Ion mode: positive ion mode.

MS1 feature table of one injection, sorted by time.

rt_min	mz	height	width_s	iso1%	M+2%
15.40	113.966	2.9e1	12	-	-
15.40	494.463	2.9e1	3	-	-
15.40	167.989	2.1e1	11	-	-
15.40	704.698	2.1e1	3	-	-
15.40	117.964	2.0e1	10	-	-
15.40	273.168	1.9e1	3	-	-
15.40	113.515	1.6e1	14	-	-
15.40	547.506	1.6e1	4	-	-
15.40	657.606	1.4e1	3	-	-
15.40	111.934	1.3e1	5	-	-
15.40	466.429	1.3e1	5	-	-
15.40	712.666	1.2e1	11	-	-
15.40	136.023	1.2e1	3	-	-
15.40	613.541	1.1e1	7	-	-
15.41	512.518	3.7e1	5	-	-
15.42	540.543	4.8e1	8	-	-
15.42	582.592	3.7e1	6	-	-
15.42	632.612	3.3e1	9	-	-
15.42	648.641	3.2e1	4	-	-
15.42	100.960	2.6e1	7	-	-
15.42	644.607	2.5e1	10	-	-
15.42	661.645	2.3e1	5	-	-
15.42	555.579	2.2e1	5	-	-
15.42	659.628	1.8e1	15	-	-
15.42	102.129	1.6e1	4	-	-
15.42	109.520	1.2e1	14	-	-
15.42	624.648	3.9e1	8	-	-
15.42	537.521	2.8e1	5	-	-
15.42	506.469	2.4e1	4	-	-
15.42	567.575	2.4e1	4	-	-
15.42	688.668	2.3e1	7	-	-
15.42	480.446	2.3e1	5	-	-
15.42	244.891	1.1e1	4	-	-
15.43	548.516	4.1e1	3	-	-
15.43	532.489	3.0e1	6	-	-
15.43	591.569	2.7e1	7	-	-
15.43	498.502	2.5e1	11	-	-
15.43	521.476	1.7e1	3	-	-
15.43	673.632	1.6e1	5	-	-
15.43	613.564	1.3e1	4	-	-
15.44	595.606	2.8e1	9	-	-
15.44	494.819	2.6e1	10	-	-
15.44	609.617	2.0e1	4	-	-
15.44	158.963	1.8e1	8	-	-
15.44	244.887	1.4e1	6	-	-
15.44	967.586	1.4e1	2	-	-
15.44	679.697	1.2e1	8	-	-
15.45	223.993	3.9e1	5	-	-
15.45	245.880	2.8e1	4	-	-
15.45	514.535	2.1e1	14	-	-
15.45	625.654	1.9e1	4	-	-
15.45	584.621	1.8e1	3	-	-
15.45	720.745	1.3e1	4	-	-
15.45	495.476	1.3e1	6	-	-
15.45	740.680	1.1e1	4	-	-
15.46	145.957	4.4e1	16	-	-
15.46	284.913	3.5e1	11	-	-
15.46	577.550	2.9e1	5	-	-
15.46	586.525	2.9e1	10	-	-
15.46	635.634	2.7e1	10	-	-
15.46	614.556	2.5e1	5	-	-
15.46	617.591	2.0e1	5	-	-
15.46	535.496	1.8e1	5	-	-
15.46	102.131	1.7e1	3	-	-
15.46	109.518	1.0e1	4	-	-
15.47	574.538	4.2e1	10	-	-
15.47	512.514	3.3e1	6	-	-
15.47	565.555	3.0e1	11	-	-
15.47	927.263	2.1e1	3	-	-
15.47	714.686	1.7e1	5	106	-
15.47	182.195	1.3e1	4	-	-
15.47	500.507	1.2e1	6	-	-
15.47	548.525	4.8e1	5	-	-
15.47	676.672	3.7e1	12	-	-
15.47	537.517	3.1e1	12	-	-
15.47	413.272	2.1e1	4	-	-
15.47	470.474	1.8e1	11	-	-
15.47	559.378	1.6e1	9	-	-
15.47	486.502	1.5e1	3	-	-
15.47	645.622	1.4e1	7	-	-
15.48	678.676	2.8e1	5	-	-
15.48	597.605	2.4e1	8	-	-
15.48	505.263	1.7e1	11	-	-
15.48	186.147	1.5e1	8	-	-
15.48	587.545	1.4e1	5	-	-
15.48	573.504	1.3e1	5	-	-
15.48	682.626	1.2e1	5	-	-
15.49	141.959	5.1e1	7	-	-
15.49	604.581	4.9e1	15	-	-
15.49	115.967	4.8e1	17	-	-
15.49	596.616	4.5e1	11	-	-
15.49	603.578	2.8e1	6	-	-
15.49	515.356	2.3e1	5	-	-
15.50	636.636	4.4e1	6	-	-
15.50	553.550	3.0e1	7	-	-
15.50	551.534	3.0e1	9	-	-
15.50	506.478	2.3e1	12	-	-
15.50	684.652	1.7e1	4	-	-
15.51	534.503	4.6e1	15	-	-
15.51	630.598	3.8e1	18	-	-
15.51	605.589	3.2e1	25	-	-
15.51	572.516	2.8e1	8	-	-
15.51	633.625	2.3e1	6	-	-
15.51	547.508	2.2e1	9	-	-
15.51	635.614	2.1e1	4	-	-
15.51	215.135	1.6e1	6	-	-
15.51	696.650	1.0e1	4	-	-
15.51	102.504	1.0e1	7	-	-
15.52	642.600	3.3e1	7	-	-
15.52	558.504	2.9e1	5	-	-
15.52	484.491	2.8e1	9	-	-
15.52	245.881	2.5e1	5	-	-
15.52	549.515	2.4e1	4	-	-
15.52	647.632	2.1e1	5	-	-
15.52	468.455	1.9e1	3	-	-
15.52	499.503	1.6e1	7	-	-
15.52	156.993	1.5e1	11	-	-
15.52	124.966	1.1e1	9	-	-
15.52	226.954	1.1e1	2	-	-
15.53	624.642	3.1e1	4	-	-
15.53	612.651	2.3e1	4	-	-
15.53	497.486	1.8e1	5	-	-
15.53	518.473	1.7e1	8	-	-
15.53	470.480	1.2e1	5	-	-
15.53	183.967	1.1e1	7	-	-
15.53	662.662	4.7e1	9	-	-
15.53	644.619	3.2e1	15	-	-
15.53	527.534	2.2e1	8	-	-
15.53	456.450	1.6e1	7	-	-
15.53	556.584	1.6e1	6	-	-
15.53	167.993	1.4e1	5	-	-
15.53	740.704	1.3e1	5	-	-
15.53	655.644	1.2e1	4	-	-
15.54	646.625	3.8e1	23	-	-
15.54	660.645	3.3e1	8	-	-
15.54	623.626	3.0e1	10	-	-
15.54	577.561	2.7e1	5	-	-
15.54	730.743	2.1e1	2	-	-
15.54	627.578	1.4e1	4	-	-
15.54	154.970	1.2e1	4	-	-
15.55	650.654	4.5e1	10	-	-
15.55	648.650	4.3e1	14	-	-
15.55	593.579	3.1e1	8	-	-
15.55	383.280	3.0e1	5	-	-
15.55	533.491	1.7e1	5	-	-
15.55	691.703	1.5e1	4	-	-
15.55	113.514	1.0e1	4	-	-
15.56	588.549	3.9e1	18	-	-
15.56	637.649	3.3e1	4	-	-
15.56	595.598	2.9e1	9	-	-
15.56	688.660	2.9e1	5	-	-
15.56	570.594	2.5e1	6	-	-
15.56	521.490	2.2e1	7	-	-
15.56	509.489	1.7e1	14	-	-
15.56	573.522	1.6e1	4	-	-
15.57	427.299	3.7e1	10	-	-
15.57	666.687	2.2e1	3	-	-
15.57	687.665	1.6e1	16	-	-
15.57	530.481	1.4e1	3	-	-
15.57	618.428	1.0e1	4	-	-
15.58	638.664	4.0e1	3	-	-
15.58	496.481	3.5e1	7	-	-
15.58	539.537	3.3e1	22	-	-
15.58	690.696	2.6e1	6	-	-
15.58	541.549	2.3e1	4	-	-
15.58	273.170	1.8e1	8	-	-
15.58	136.023	1.6e1	9	-	-
15.58	705.476	1.4e1	4	-	-
15.58	494.822	1.1e1	7	-	-
15.58	520.487	3.4e1	16	-	-
15.58	597.615	2.7e1	6	-	-
15.58	581.582	2.5e1	16	-	-
15.58	528.555	2.4e1	7	-	-
15.58	611.643	2.1e1	5	-	-
15.58	629.582	1.4e1	4	-	-
15.58	102.078	1.2e1	4	-	-
15.58	419.305	1.1e1	6	-	-
15.59	606.595	5.3e1	18	-	-
15.59	243.885	5.0e1	25	-	-
15.59	406.330	3.8e1	4	-	-
15.59	668.619	3.0e1	4	30	-
15.59	692.702	2.4e1	5	-	-
15.59	167.985	1.4e1	3	-	-
15.60	664.672	4.0e1	17	-	-
15.60	508.487	3.4e1	9	-	-
15.60	579.568	3.1e1	3	-	-
15.60	544.491	2.4e1	5	-	-
15.60	718.720	1.9e1	4	-	-
15.60	670.633	1.8e1	6	-	-
15.60	679.704	1.5e1	4	-	-
15.60	706.730	1.2e1	7	-	-
15.60	740.720	1.0e1	3	-	-
15.61	676.666	3.0e1	4	-	-
15.61	609.616	2.8e1	4	-	-
15.61	651.669	2.8e1	9	-	-
15.61	511.507	2.0e1	11	-	-
15.62	624.648	4.7e1	4	-	-
15.62	582.596	4.5e1	14	-	-
15.62	553.559	3.1e1	4	-	-
15.62	142.987	2.6e1	5	-	-
15.62	927.257	2.2e1	5	-	-
15.62	515.345	2.0e1	2	-	-
15.62	677.684	1.6e1	6	-	-
15.62	519.460	1.2e1	7	-	-
15.63	526.533	5.3e1	23	-	-
15.63	546.497	3.3e1	8	-	-
15.63	612.626	2.3e1	4	-	-
15.63	715.195	1.7e1	10	-	-
15.64	662.663	3.7e1	3	-	-
15.64	621.617	3.0e1	13	-	-
15.64	532.494	2.8e1	6	-	-
15.64	542.570	2.3e1	10	-	-
15.64	273.165	1.7e1	4	-	-
15.64	696.648	1.5e1	6	-	-
15.64	545.484	1.1e1	4	-	-
15.64	141.958	3.9e1	5	-	-
15.64	593.591	3.4e1	6	-	-
15.64	676.683	3.2e1	4	-	-
15.64	539.545	2.8e1	8	-	-
15.64	117.964	1.5e1	7	-	-
15.64	507.486	1.2e1	6	-	-
15.65	140.998	5.1e1	2	-	-
15.65	607.594	3.3e1	15	-	-
15.65	523.509	2.1e1	2	-	-
15.65	680.689	2.0e1	5	-	-
15.65	486.503	1.5e1	4	-	-
15.65	613.530	1.5e1	5	-	-
15.65	694.714	1.2e1	5	-	-
15.65	671.633	1.2e1	6	-	-
15.66	575.535	3.2e1	13	-	-
15.66	649.653	3.0e1	6	-	-
15.66	494.473	2.9e1	16	-	-
15.66	138.983	2.7e1	3	-	-
15.66	241.885	1.5e1	3	-	-
15.66	495.482	1.2e1	5	-	-
15.66	113.517	1.1e1	8	-	-
15.66	186.147	1.0e1	3	-	-
15.67	338.342	4.9e1	9	-	-
15.67	591.583	3.6e1	2	-	-
15.67	635.637	2.9e1	6	-	-
15.67	142.992	2.7e1	4	-	-
15.67	654.609	2.7e1	4	-	-
15.67	572.520	2.5e1	4	48	-
15.67	633.625	2.5e1	4	-	-
15.67	484.486	2.4e1	19	-	-
15.67	568.456	2.2e1	3	-	-
15.67	407.336	1.9e1	4	-	-
15.67	754.725	1.8e1	3	-	-
15.67	687.652	1.7e1	6	-	-
15.67	384.353	1.1e1	6	-	-
15.68	596.613	4.9e1	11	-	-
15.68	644.616	3.9e1	13	-	-
15.68	688.672	3.7e1	6	-	-
15.68	686.666	2.6e1	7	-	-
15.68	284.915	2.3e1	9	-	-
15.68	583.608	1.8e1	4	-	-
15.68	667.685	1.8e1	5	-	-
15.68	627.565	1.7e1	7	-	-
15.69	702.682	2.8e1	9	-	-
15.69	598.627	2.4e1	5	-	-
15.69	561.512	2.4e1	6	-	-
15.69	138.980	2.1e1	11	-	-
15.69	679.681	2.0e1	4	-	-
15.69	158.964	1.9e1	9	-	-
15.69	703.707	1.6e1	5	-	-
15.69	519.478	1.0e1	5	-	-
15.69	185.989	1.0e1	5	-	-
15.69	646.636	4.5e1	8	-	-
15.69	565.551	3.7e1	5	-	-
15.69	589.555	3.0e1	5	-	-
15.69	631.596	2.2e1	7	-	-
15.69	704.711	1.9e1	5	-	-
15.69	157.082	1.1e1	7	-	-
15.70	577.547	3.4e1	3	-	-
15.70	666.690	3.1e1	5	-	-
15.70	591.573	3.1e1	2	-	-
15.70	595.607	2.9e1	7	-	-
15.70	611.631	2.1e1	3	-	-
15.70	928.269	1.7e1	4	-	-
15.70	530.371	1.7e1	4	-	-
15.70	182.193	1.5e1	11	-	-
15.71	508.495	4.3e1	11	-	-
15.71	593.579	4.2e1	4	-	-
15.71	672.643	3.4e1	29	-	-
15.71	529.378	3.3e1	5	-	-
15.71	658.631	3.3e1	7	-	-
15.71	661.644	2.3e1	3	-	-
15.71	528.545	2.2e1	3	-	-
15.71	301.147	1.6e1	4	-	-
15.71	100.960	1.6e1	5	-	-
15.71	453.785	1.6e1	3	-	-
15.72	602.565	5.2e1	24	53	-
15.72	624.647	4.1e1	5	-	-
15.72	145.955	2.8e1	4	-	-
15.72	427.296	2.4e1	4	-	-
15.72	659.623	2.2e1	7	-	-
15.72	717.721	1.9e1	10	-	-
15.72	585.521	1.6e1	7	-	-
15.72	167.988	1.3e1	7	-	-
15.72	105.955	1.0e1	3	-	-
15.73	610.627	5.2e1	17	-	-
15.73	616.586	4.8e1	19	-	-
15.73	600.558	3.6e1	19	-	-
15.73	507.275	1.8e1	4	-	-
15.73	441.302	1.8e1	5	-	-
15.73	136.024	1.2e1	6	-	-
15.74	662.652	4.2e1	4	-	-
15.74	595.597	3.7e1	8	-	-
15.74	546.504	3.6e1	22	-	-
15.74	637.645	3.3e1	13	-	-
15.74	520.499	3.3e1	3	-	-
15.74	663.666	2.6e1	8	-	-
15.74	514.544	2.0e1	6	-	-
15.74	165.989	1.9e1	6	-	-
15.74	530.473	1.9e1	3	-	-
15.74	714.683	1.8e1	6	-	-
15.74	137.967	1.0e1	6	-	-
15.75	650.655	5.4e1	10	-	-
15.75	605.597	4.3e1	7	-	-
15.75	609.617	3.8e1	5	-	-
15.75	532.482	3.6e1	4	-	-
15.75	413.284	3.3e1	3	-	-
15.75	642.597	3.2e1	10	-	-
15.75	498.506	3.2e1	10	-	-
15.75	541.552	2.3e1	7	-	-
15.75	570.595	2.3e1	10	-	-
15.75	587.539	1.7e1	4	-	-
15.75	518.478	1.7e1	3	-	-
15.75	570.498	1.4e1	2	-	-
15.75	185.118	1.3e1	4	-	-
15.75	286.906	1.0e1	3	-	-
15.75	485.348	5.4e1	7	-	-
15.75	506.477	2.9e1	6	-	-
15.75	633.625	2.4e1	4	-	-
15.75	500.526	1.6e1	11	-	-
15.75	393.296	1.3e1	9	-	-
15.76	524.525	5.5e1	3	-	-
15.76	140.997	5.1e1	11	-	-
15.76	674.667	3.8e1	5	53	-
15.76	535.505	3.0e1	13	-	-
15.76	670.617	2.4e1	7	-	-
15.76	528.555	1.7e1	4	-	-
15.76	654.591	1.2e1	3	-	-
15.77	588.552	5.3e1	27	-	-
15.77	602.571	5.1e1	6	51	-
15.77	534.504	4.9e1	9	-	-
15.77	560.522	4.1e1	26	-	-
15.77	539.538	3.4e1	4	-	-
15.77	551.535	3.0e1	6	-	-
15.77	583.597	2.6e1	4	-	-
15.77	103.960	2.2e1	4	-	-
15.77	715.212	1.9e1	5	-	-
15.77	698.667	1.8e1	5	-	-
15.77	710.677	1.5e1	5	-	-
15.77	443.335	1.5e1	2	-	-
15.77	129.989	1.1e1	6	-	-
15.78	632.610	5.2e1	13	-	-
15.78	397.211	3.4e1	3	-	-
15.78	542.565	2.6e1	4	-	-
15.78	406.335	2.6e1	7	-	-
15.78	681.719	1.5e1	6	-	-
15.79	574.534	5.1e1	11	-	-
15.79	522.502	4.8e1	30	-	-
15.79	560.520	4.5e1	9	-	-
15.79	607.600	3.9e1	18	-	-
15.79	496.490	3.5e1	10	-	-
15.79	555.581	3.0e1	5	-	-
15.79	541.560	2.8e1	11	-	-
15.79	511.510	2.2e1	4	-	-
15.79	665.685	2.1e1	7	-	-
15.79	629.594	1.9e1	6	-	-
15.79	657.615	1.6e1	6	-	-
15.79	113.964	1.5e1	3	-	-
15.79	718.716	1.5e1	2	-	-
15.79	571.499	1.4e1	6	-	-
15.80	678.679	4.7e1	5	-	-
15.80	529.374	4.6e1	6	-	-
15.80	597.612	3.7e1	5	-	-
15.80	572.515	3.2e1	8	-	-
15.80	146.983	3.2e1	24	-	-
15.80	101.506	2.3e1	11	-	-
15.80	615.572	2.3e1	3	-	-
15.80	601.561	2.2e1	7	-	-
15.80	527.537	2.0e1	9	-	-
15.80	716.701	1.9e1	5	-	-
15.80	545.486	1.4e1	4	-	-
15.80	515.536	1.2e1	6	-	-
15.80	581.590	3.7e1	10	-	-
15.80	563.533	3.6e1	4	-	-
15.80	577.559	3.6e1	13	-	-
15.80	619.605	2.8e1	5	-	-
15.80	656.626	2.7e1	4	-	-
15.80	535.495	2.3e1	4	-	-
15.80	712.678	1.8e1	4	-	-
15.80	728.707	1.6e1	6	-	-
15.80	533.491	1.5e1	9	-	-
15.81	512.521	4.1e1	17	-	-
15.81	630.612	3.6e1	5	-	-
15.81	591.563	3.4e1	2	-	-
15.81	626.560	2.2e1	5	-	-
